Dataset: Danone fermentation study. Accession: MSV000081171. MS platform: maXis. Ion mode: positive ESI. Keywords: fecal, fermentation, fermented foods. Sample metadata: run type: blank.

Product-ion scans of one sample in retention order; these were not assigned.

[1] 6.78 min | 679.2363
mz  rel. int. [%]
186.9138  4
198.9515  5
206.9501  4
226.9523  5
264.9326  5
337.1085  65
338.1028  14
339.1142  5
352.8919  5
365.1362  100
366.1427  36
416.3385  5
440.9481  5
500.8732  5
621.1655  5
634.9163  4
644.8046  4
677.4002  7

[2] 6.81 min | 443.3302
mz  rel. int. [%]
158.9517  6
164.9247  7
184.8635  6
238.9063  9
242.8609  8
254.8721  5
277.0674  6
287.1002  8
288.8728  5
300.8518  5
315.9341  4
387.2298  8
397.8287  5
401.0506  5
441.2905  7
443.3351  100

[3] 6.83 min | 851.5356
mz  rel. int. [%]
87.0442  4
120.9885  7
140.9465  5
266.9356  5
271.1030  5
287.1635  4
296.8740  4
586.8027  5
693.7412  4
747.4785  7
804.7409  5
805.5138  8
808.5298  5
809.0588  4
847.5988  8
848.5931  5
849.5861  6
851.5356  100

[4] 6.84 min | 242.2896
mz  rel. int. [%]
151.1464  57
153.9787  57
159.0087  63
165.0961  100
181.1818  100
197.0106  77

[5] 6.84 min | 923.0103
mz  rel. int. [%]
226.9529  17
245.9313  8
247.9306  14
250.9124  11
291.9357  7
319.9343  8
321.9259  9
322.9252  6
337.1020  7
338.1057  7
433.9397  8
453.9435  11
565.9613  9
677.9738  51
678.9822  12
789.9962  37
790.9897  6
923.0127  100

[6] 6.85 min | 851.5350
mz  rel. int. [%]
87.0454  8
226.9564  7
228.8975  3
258.9116  3
266.9031  5
396.2375  4
676.0364  6
712.9610  5
783.6406  4
787.7520  4
804.7455  4
805.4799  5
806.5365  4
807.5593  4
808.0001  5
835.9556  3
847.5747  8
851.5362  100

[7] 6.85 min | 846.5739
mz  rel. int. [%]
80.9464  34
87.0437  45
158.9606  40
174.9953  34
226.9523  51
261.1674  56
322.8863  74
340.9768  38
481.1249  47
495.3570  40
515.2850  34
532.9066  37
565.9589  49
594.8422  41
672.9423  37
782.6032  42
796.8774  40
805.5178  100

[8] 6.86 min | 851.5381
mz  rel. int. [%]
128.9544  7
140.0653  4
177.0521  4
202.9837  4
226.9555  6
237.0860  4
422.8542  5
430.9253  5
500.7242  4
523.9667  6
672.8169  4
677.7659  4
759.5206  5
761.5621  5
805.5195  15
806.5395  9
847.5955  4
851.5351  100

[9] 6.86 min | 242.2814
mz  rel. int. [%]
84.9658  100
85.0985  67
130.9667  53
142.0892  69
182.9441  47

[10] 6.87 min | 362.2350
mz  rel. int. [%]
77.0383  53
90.9794  32
137.0734  37
158.9635  28
163.0732  45
213.0493  32
220.8891  47
226.9510  100
238.8978  40
246.8721  47
248.1707  37
254.9056  37
260.8186  35
318.9149  37
343.1526  42
345.1767  33

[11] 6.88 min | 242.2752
mz  rel. int. [%]
135.1190  100
158.9615  65
237.1020  51

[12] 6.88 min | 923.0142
mz  rel. int. [%]
229.9229  8
233.0785  7
236.9634  9
246.9196  9
247.9305  13
287.9510  9
291.9321  7
337.1231  8
453.9490  21
545.9516  13
565.9581  11
657.9753  18
677.9788  29
678.9764  7
789.9919  52
790.9984  18
920.3083  7
923.0137  100
